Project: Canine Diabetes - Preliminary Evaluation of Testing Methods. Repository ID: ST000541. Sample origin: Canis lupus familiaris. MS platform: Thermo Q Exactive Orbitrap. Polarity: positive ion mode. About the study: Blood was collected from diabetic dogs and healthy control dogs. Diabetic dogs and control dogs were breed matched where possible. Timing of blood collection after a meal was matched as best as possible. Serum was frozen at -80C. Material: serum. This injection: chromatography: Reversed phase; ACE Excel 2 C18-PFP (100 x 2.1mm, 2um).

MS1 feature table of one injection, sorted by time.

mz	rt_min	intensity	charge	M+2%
161.012	2.11	7.5e4	-	-
113.533	2.11	7.4e4	-	-
122.036	2.13	5.2e5	-	-
188.091	2.14	2.2e5	-	-
226.082	2.14	1.5e5	-	-
124.050	2.15	7.6e5	-	-
181.108	2.15	2.0e5	-	-
143.058	2.15	1.6e5	-	-
157.097	2.15	1.3e5	-	-
142.962	2.15	1.0e5	-	-
166.053	2.15	9.6e4	-	-
304.113	2.15	9.2e4	-	-
171.040	2.15	7.7e4	-	-
280.090	2.16	7.1e5	1	-
537.191	2.16	4.6e5	1	-
182.030	2.16	2.8e5	-	-
134.027	2.16	1.8e5	-	-
397.168	2.16	1.8e5	1	-
342.060	2.16	1.2e5	-	-
296.064	2.16	8.4e4	-	-
108.536	2.16	7.7e4	-	-
485.198	2.19	4.0e5	-	-
507.180	2.19	3.4e5	-	-
190.071	2.19	9.3e4	-	-
161.128	2.19	7.6e4	-	-
138.052	2.20	8.0e5	-	-
142.086	2.20	2.4e5	-	-
98.060	2.20	2.2e5	-	-
455.188	2.20	2.1e5	-	-
70.013	2.21	9.3e5	-	-
90.055	2.21	4.9e5	-	-
477.170	2.21	4.5e5	-	-
126.990	2.21	1.5e5	-	-
147.051	2.21	1.4e5	-	-
367.158	2.21	1.4e5	-	-
97.968	2.21	1.1e5	-	-
129.979	2.21	1.0e5	-	-
101.034	2.21	8.1e4	-	-
154.047	2.23	9.0e5	-	-
83.060	2.23	8.4e5	-	-
216.054	2.23	5.7e5	-	-
169.033	2.23	4.8e5	-	-
176.066	2.23	3.0e5	-	-
110.009	2.23	1.8e5	-	-
263.196	2.23	1.7e5	-	-
127.038	2.23	1.7e5	-	-
266.053	2.23	1.2e5	-	-
263.160	2.23	1.2e5	-	-
347.148	2.23	1.2e5	-	-
87.093	2.23	1.0e5	-	-
124.034	2.23	1.0e5	-	-
75.031	2.23	9.8e4	-	-
139.112	2.23	8.3e4	-	-
232.026	2.24	2.0e5	-	-
81.014	2.24	1.3e5	-	-
203.138	2.24	1.3e5	-	-
234.064	2.24	1.0e5	-	-
140.996	2.24	9.0e4	-	-
177.957	2.24	8.4e4	-	-
169.976	2.24	7.8e4	-	-
142.962	2.25	1.3e5	-	-
190.118	2.25	1.0e5	-	-
163.940	2.25	9.3e4	-	-
140.962	2.25	9.1e4	-	-
146.081	2.26	8.2e5	-	-
221.092	2.26	2.7e5	-	-
230.124	2.26	1.2e5	-	-
111.044	2.26	7.9e4	-	-
108.513	2.28	8.8e5	-	-
129.026	2.28	5.6e5	-	-
174.991	2.28	4.0e5	-	-
202.986	2.28	3.1e5	-	-
213.979	2.28	2.3e5	-	-
147.013	2.28	1.8e5	-	-
218.958	2.28	1.8e5	-	-
99.507	2.28	1.3e5	-	-
220.996	2.28	1.2e5	-	-
168.063	2.28	8.8e4	-	-
120.020	2.29	8.8e5	-	-
119.034	2.29	4.0e5	-	-
141.015	2.29	2.6e5	-	-
105.037	2.29	2.1e5	-	-
198.007	2.29	1.9e5	-	-
181.008	2.29	1.7e5	-	-
156.980	2.29	1.3e5	-	-
193.001	2.29	1.0e5	-	-
190.963	2.29	9.5e4	-	-
120.522	2.29	8.1e4	-	-
140.023	2.30	5.3e5	-	-
84.081	2.30	2.1e5	-	-
261.027	2.30	1.7e5	-	-
151.531	2.30	1.2e5	-	-
131.018	2.30	8.9e4	-	-
122.538	2.32	2.2e5	-	-
142.038	2.32	1.7e5	-	-
195.024	2.32	8.7e4	-	-
190.045	2.32	7.5e4	-	-
113.031	2.33	9.4e5	-	-
87.044	2.33	8.3e5	1	-
204.979	2.33	7.2e5	1	5
207.017	2.33	7.0e5	1	-
266.074	2.33	6.7e5	1	-
101.523	2.33	6.3e5	-	-
105.055	2.33	5.9e5	1	-
144.541	2.33	5.5e5	-	-
242.081	2.33	5.1e5	1	-
149.018	2.33	2.4e5	-	-
152.032	2.33	2.2e5	-	-
487.178	2.33	2.2e5	-	-
113.071	2.33	2.1e5	-	-
176.051	2.33	2.1e5	-	-
153.063	2.33	2.0e5	-	-
193.029	2.33	1.7e5	-	-
167.029	2.33	1.7e5	-	-
184.028	2.33	1.6e5	-	-
124.028	2.33	1.4e5	-	-
161.012	2.33	1.3e5	-	-
111.030	2.33	1.2e5	-	-
133.535	2.33	1.1e5	-	-
202.038	2.33	1.1e5	-	-
230.033	2.33	1.1e5	-	-
247.048	2.33	1.1e5	-	-
166.017	2.33	9.9e4	-	-
173.029	2.33	9.5e4	-	-
113.533	2.33	9.4e4	-	-
200.000	2.33	9.3e4	-	-
179.022	2.33	9.2e4	-	-
184.992	2.33	8.9e4	-	-
92.518	2.33	8.8e4	-	-
509.160	2.33	8.8e4	-	-
293.054	2.33	8.7e4	-	-
191.040	2.33	8.5e4	-	-
143.001	2.33	8.1e4	-	-
119.533	2.33	7.8e4	-	-
160.133	2.37	4.9e5	1	-
121.072	2.37	1.5e5	-	-
147.076	2.38	5.2e5	-	-
129.066	2.38	3.2e5	-	-
169.058	2.38	7.9e4	-	-
132.998	2.38	7.5e4	-	-
93.015	2.40	7.5e4	-	-
83.022	2.41	3.5e5	-	-
166.986	2.43	2.0e5	-	-
143.118	2.43	2.0e5	-	-
82.026	2.43	1.1e5	-	-
126.055	2.43	9.7e4	-	-
187.964	2.43	9.1e4	-	-
163.003	2.43	8.0e4	-	-
130.017	2.43	7.4e4	-	-
145.000	2.44	7.5e4	-	-
134.958	2.46	7.7e4	-	-
79.520	2.47	1.6e5	-	-
212.102	2.47	1.5e5	-	-
144.961	2.47	1.2e5	-	-
146.937	2.47	1.1e5	-	-
160.096	2.48	9.4e4	-	-
203.138	2.49	7.7e5	-	-
96.159	2.49	7.1e5	-	-
140.151	2.49	2.6e5	-	-
191.055	2.49	1.5e5	-	-
155.081	2.49	1.3e5	-	-
176.066	2.51	5.4e5	-	-
263.196	2.51	3.9e5	-	-
87.093	2.51	2.0e5	-	-
124.039	2.51	1.8e5	-	-
216.054	2.52	8.6e5	1	-
137.118	2.52	6.2e5	-	-
75.031	2.52	3.7e5	-	-
160.103	2.52	3.4e5	-	-
347.148	2.52	3.0e5	-	-
432.237	2.52	2.6e5	-	-
232.026	2.53	2.8e5	-	-
234.065	2.53	2.1e5	-	-
301.142	2.53	1.6e5	-	-
73.028	2.53	1.6e5	-	-
176.091	2.53	1.2e5	-	-
83.060	2.54	8.2e5	-	-
79.520	2.55	1.3e5	-	-
143.070	2.55	9.2e4	-	-
104.034	2.55	8.3e4	-	-
188.054	2.57	8.8e5	-	-
139.963	2.57	3.9e5	-	-
89.035	2.57	2.6e5	-	-
145.954	2.57	1.0e5	-	-
111.044	2.57	8.8e4	-	-
140.962	2.57	8.4e4	-	-
204.028	2.58	9.9e4	-	-
137.987	2.58	9.8e4	-	-
104.071	2.58	7.9e4	-	-
143.959	2.59	1.6e5	-	-
130.086	2.62	4.6e5	1	-
111.092	2.62	1.0e5	-	-
157.097	2.64	5.6e5	1	-
184.108	2.64	1.6e5	-	-
110.060	2.65	2.5e5	1	-
190.016	2.67	1.0e5	-	-
151.035	2.68	8.3e4	-	-
142.962	2.69	1.1e5	1	-
149.940	2.69	1.1e5	-	-
158.092	2.69	8.1e4	-	-
203.007	2.71	2.8e5	-	-
226.083	2.71	2.2e5	-	-
294.154	2.71	1.9e5	1	-
181.026	2.71	1.2e5	-	-
198.052	2.71	8.9e4	-	-
273.107	2.72	1.2e5	-	-
142.961	2.78	1.0e5	-	-
120.077	2.79	1.2e5	-	-
144.102	2.79	1.1e5	-	-
113.034	2.81	1.5e5	-	-
169.060	2.85	2.8e5	-	-
186.100	2.85	1.2e5	-	-
142.050	2.85	9.8e4	1	-
142.962	2.86	9.8e4	-	-
121.040	2.89	7.4e5	1	-
157.974	2.89	2.2e5	-	-
280.090	2.89	2.2e5	-	-
161.032	2.89	1.4e5	-	-
79.520	2.90	1.5e5	-	-
164.054	2.90	1.1e5	-	-
251.075	2.92	1.3e5	-	-
90.977	2.95	1.6e5	-	-
160.108	2.96	1.1e5	-	-
152.947	2.96	1.0e5	-	-
129.066	2.99	9.1e5	1	-
294.154	2.99	3.4e5	1	-
127.039	2.99	2.3e5	-	-
202.107	2.99	9.3e4	-	-
130.526	2.99	8.8e4	-	-
158.154	3.00	1.9e5	-	-
142.962	3.00	1.2e5	-	-
113.107	3.02	1.3e5	-	-
115.050	3.02	7.5e4	-	-
133.520	3.03	1.7e5	-	-
124.515	3.03	1.2e5	-	-
194.084	3.04	4.4e5	1	-
116.107	3.07	4.1e5	1	-
188.128	3.07	1.8e5	-	-
156.065	3.16	1.8e5	-	-
185.092	3.16	1.5e5	-	-
143.081	3.17	1.0e5	-	-
153.052	3.21	5.1e5	1	-
113.060	3.21	4.9e5	1	-
131.070	3.21	1.9e5	-	-
163.965	3.21	8.8e4	-	-
141.978	3.21	8.2e4	-	-
273.107	3.23	9.3e4	-	-
85.065	3.23	7.7e4	-	-
214.118	3.24	4.4e5	1	-
211.118	3.24	1.3e5	-	-
164.948	3.27	2.3e5	-	-
84.044	3.27	1.7e5	-	-
160.972	3.27	1.1e5	-	-
194.084	3.34	5.4e5	1	-
156.042	3.34	2.1e5	-	-
142.962	3.34	1.0e5	-	-
90.020	3.34	8.4e4	-	-
116.947	3.35	7.8e4	-	-
190.002	3.37	9.2e4	-	-
83.060	3.38	7.7e5	1	-
182.337	3.38	9.2e4	-	-
171.075	3.39	6.4e5	-	-
266.033	3.39	5.5e5	1	-
119.049	3.39	4.2e5	1	-
147.044	3.39	4.2e5	1	-
142.096	3.39	3.6e5	-	-
210.083	3.39	3.4e5	-	-
220.037	3.39	2.5e5	-	-
107.049	3.39	2.4e5	-	-
363.154	3.39	2.1e5	1	-
111.039	3.39	1.6e5	-	-
187.097	3.39	1.4e5	-	-
282.005	3.39	1.2e5	-	-
226.045	3.39	1.2e5	-	-
121.065	3.39	9.0e4	-	-
385.136	3.39	8.4e4	-	-
77.038	3.39	8.3e4	-	-
91.053	3.39	7.9e4	-	-
120.056	3.39	7.7e4	-	-
79.520	3.40	1.8e5	-	-
100.932	3.40	1.0e5	-	-
97.028	3.42	1.7e5	-	-
86.993	3.42	1.2e5	-	-
168.063	3.42	1.1e5	-	-
295.078	3.43	8.1e4	-	-
160.096	3.44	8.0e4	-	-
146.117	3.44	8.0e4	-	-
187.040	3.46	2.1e5	-	-
146.081	3.47	2.1e5	-	-
147.048	3.47	7.8e4	-	-
148.097	3.56	2.5e5	-	-
104.107	3.56	7.5e4	-	-
105.003	3.59	2.6e5	1	-
175.040	3.59	2.4e5	-	-
229.118	3.59	9.8e4	-	-
135.048	3.59	9.2e4	-	-
142.962	3.60	1.0e5	-	-
186.112	3.64	1.0e5	-	-
282.119	3.67	5.7e5	1	-
122.528	3.67	8.4e4	-	-
169.047	3.69	1.2e5	-	-
147.065	3.69	1.2e5	-	-
144.102	3.70	1.1e5	-	-
127.075	3.73	9.4e4	-	-
138.052	3.78	7.6e4	-	-
142.962	3.80	1.0e5	-	-
144.065	3.82	3.0e5	1	-
221.092	3.83	3.0e5	1	-
172.119	3.86	8.6e4	-	-
126.027	3.86	7.9e4	-	-
142.961	3.89	9.7e4	-	-
192.159	3.93	2.0e5	1	-
145.000	3.93	8.5e4	-	-
141.978	3.97	8.6e4	-	-
142.962	4.03	1.0e5	-	-
98.984	4.04	3.4e5	-	-
148.097	4.06	5.2e5	1	-
141.052	4.06	3.1e5	-	-
176.074	4.06	1.6e5	-	-
235.118	4.06	1.0e5	-	-
139.086	4.07	1.2e5	-	-
269.974	4.12	2.1e5	-	-
326.972	4.12	2.1e5	1	13
303.956	4.12	1.3e5	1	-
281.116	4.12	9.8e4	-	-
208.027	4.12	8.5e4	-	-
264.968	4.13	6.0e5	1	5
287.984	4.13	4.2e5	1	5
234.964	4.13	2.1e5	-	-
292.963	4.13	1.6e5	-	-
121.072	4.14	2.6e5	-	-
212.982	4.14	1.6e5	-	-
246.958	4.14	1.5e5	-	-
282.979	4.14	9.9e4	-	-
142.962	4.14	9.3e4	-	-
311.000	4.14	8.5e4	-	-
162.112	4.17	9.5e4	-	-
126.066	4.18	6.6e5	1	-
242.113	4.18	3.6e5	1	-
139.036	4.22	1.1e5	-	-
262.037	4.22	1.1e5	-	-
172.096	4.23	1.1e5	-	-
142.962	4.23	1.1e5	-	-
151.096	4.29	4.9e5	1	-
168.123	4.29	1.7e5	-	-
196.154	4.29	1.4e5	-	-
208.154	4.29	7.9e4	-	-
155.081	4.30	3.0e5	1	-
86.993	4.39	1.1e5	-	-
142.962	4.40	1.0e5	-	-
203.139	4.42	1.6e5	1	-
146.937	4.46	1.3e5	-	-
114.971	4.46	8.8e4	-	-
142.961	4.49	1.0e5	-	-
83.022	4.55	4.7e5	-	-
174.985	4.55	8.1e4	-	-
142.961	4.56	1.0e5	-	-
157.083	4.60	1.7e5	-	-
200.972	4.63	1.3e5	-	-
187.964	4.63	1.1e5	-	-
139.982	4.65	6.8e5	-	-
116.966	4.66	5.3e5	-	-
134.987	4.66	2.7e5	-	-
152.997	4.66	2.4e5	-	-
97.008	4.66	1.8e5	-	-
115.039	4.69	2.8e5	-	-
173.043	4.72	5.3e5	1	-
151.061	4.72	4.8e5	1	-
184.969	4.73	8.4e4	-	-
144.961	4.75	1.4e5	-	-
99.003	4.80	3.8e5	-	-
226.104	4.80	1.9e5	1	-
88.525	4.80	1.5e5	-	-
106.992	4.82	2.4e5	-	-
164.970	4.82	9.2e4	-	-
176.980	4.85	1.4e5	-	-
102.021	4.85	7.3e4	-	-
125.002	4.87	2.7e5	-	-
144.065	4.87	2.6e5	1	-
105.003	4.91	3.0e5	-	-
161.969	4.91	1.9e5	-	-
163.003	4.91	1.0e5	-	-
138.991	4.91	9.4e4	-	-
200.947	4.91	8.0e4	-	-
153.066	4.91	7.7e4	-	-
102.518	4.91	7.3e4	-	-
101.079	5.00	2.4e5	-	-
142.962	5.04	1.1e5	-	-
126.998	5.05	4.3e5	-	-
134.958	5.05	8.8e4	-	-
129.055	5.05	8.4e4	-	-
166.986	5.07	3.1e5	-	-
145.133	5.07	1.4e5	-	-
187.986	5.07	9.6e4	-	-
160.096	5.09	7.9e4	-	-
185.092	5.18	7.8e4	-	-
142.962	5.22	9.2e4	1	-
189.123	5.26	9.6e4	-	-
162.112	5.31	4.7e5	1	-
106.963	5.34	8.6e4	-	-
